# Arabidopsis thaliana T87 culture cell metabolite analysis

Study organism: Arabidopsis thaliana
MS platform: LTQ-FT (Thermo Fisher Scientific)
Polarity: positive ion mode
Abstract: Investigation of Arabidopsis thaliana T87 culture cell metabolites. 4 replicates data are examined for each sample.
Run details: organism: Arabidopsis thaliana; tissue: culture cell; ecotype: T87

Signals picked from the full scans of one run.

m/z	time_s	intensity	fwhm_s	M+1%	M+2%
308.091	439	1.0e6	8	-	-
294.264	448	5.4e4	14	-	-
249.206	449	6.4e4	36	-	-
308.091	454	1.3e5	11	-	-
381.080	456	7.7e4	54	-	-
360.150	461	9.2e4	52	-	-
266.232	461	4.4e4	40	-	-
294.264	471	8.6e4	106	-	-
294.265	486	6.5e4	7	21	-
249.206	522	4.9e4	50	-	-
615.036	555	6.1e4	70	21	-
807.063	557	6.4e4	37	-	-
230.990	562	9.3e4	27	-	-
210.060	564	1.6e5	16	-	-
210.060	574	1.6e5	22	11	-
500.049	574	6.4e4	46	39	-
402.088	575	1.0e5	49	-	-
215.016	575	4.2e4	23	-	-
404.035	582	4.5e4	54	-	-
230.990	586	9.2e4	39	-	-
249.206	588	4.6e4	20	-	-
210.060	590	1.6e5	13	-	-
423.018	590	1.1e5	58	-	-
631.009	590	4.0e4	58	-	-
407.044	593	1.3e5	59	-	-
210.061	593	1.2e5	9	12	-
249.206	594	4.8e4	17	-	-
230.991	594	4.1e4	4	-	-
210.061	604	1.5e5	18	-	-
249.206	612	4.2e4	15	-	-
348.071	613	6.0e4	4	-	-
655.156	613	4.2e4	5	-	-
308.091	613	1.1e6	5	13	5
664.117	613	3.3e5	5	22	-
308.087	613	2.3e5	5	-	-
615.176	613	2.2e5	4	-	-
500.119	613	1.4e5	5	-	-
330.118	613	1.3e5	5	-	-
402.089	618	8.1e4	5	-	-
249.206	622	4.3e4	15	-	-
402.088	624	7.9e4	24	-	-
500.049	625	5.2e4	35	-	-
404.035	625	4.3e4	32	-	-
210.061	631	1.3e5	20	-	-
215.016	631	4.1e4	28	-	-
294.264	648	4.9e4	27	33	-
807.063	661	5.8e4	51	29	-
210.060	662	1.3e5	7	10	-
500.049	664	6.8e4	23	-	-
404.035	665	4.4e4	25	-	-
210.061	668	1.5e5	17	-	-
596.063	669	4.2e4	20	-	-
402.088	672	8.7e4	21	17	-
230.990	673	6.3e4	19	-	-
215.016	673	4.3e4	23	-	-
423.018	675	7.1e4	25	20	-
407.044	676	1.2e5	24	-	-
249.206	679	4.5e4	24	-	-
807.063	680	5.7e4	11	-	-
294.264	688	4.7e4	5	-	-
249.206	693	4.2e4	32	-	-
294.264	693	4.1e4	8	-	-
332.134	705	5.8e4	8	21	-
307.083	718	1.7e5	7	23	-
613.160	719	3.2e5	6	20	10
249.206	726	4.7e4	25	-	-
294.264	739	4.6e4	5	19	-
332.134	750	6.5e4	6	13	-
268.103	781	2.6e5	5	16	-
268.101	781	5.4e4	4	26	-
268.104	783	3.6e5	6	11	-
294.264	788	5.9e4	38	-	-
286.092	800	1.1e5	8	12	-
284.099	810	7.5e4	7	-	-
294.264	818	6.2e4	25	-	-
249.206	824	4.3e4	57	-	-
342.141	826	6.9e4	8	18	-
294.264	846	5.7e4	11	-	-
538.128	847	7.7e4	23	20	14
286.092	863	1.0e5	8	13	-
294.264	879	6.9e4	39	-	-
448.146	886	1.3e5	8	22	-
249.206	897	4.1e4	30	-	-
294.264	898	6.4e4	22	19	-
210.076	926	4.4e4	9	-	-
207.112	939	1.1e5	9	15	-
331.165	939	5.8e4	8	24	-
207.113	940	4.7e4	10	24	-
414.286	941	1.2e5	11	34	-
1105.408	947	4.4e4	9	65	-
249.206	952	4.3e4	21	-	-
474.293	1051	4.4e4	8	-	-
786.166	1057	1.4e5	10	35	9
294.264	1058	7.6e4	25	16	-
249.206	1060	4.0e4	26	-	-
294.264	1061	6.3e4	8	-	-
266.232	1082	4.0e4	127	-	-
294.264	1083	7.6e4	34	17	-
413.142	1083	4.7e4	8	-	-
695.321	1087	8.7e4	8	61	-
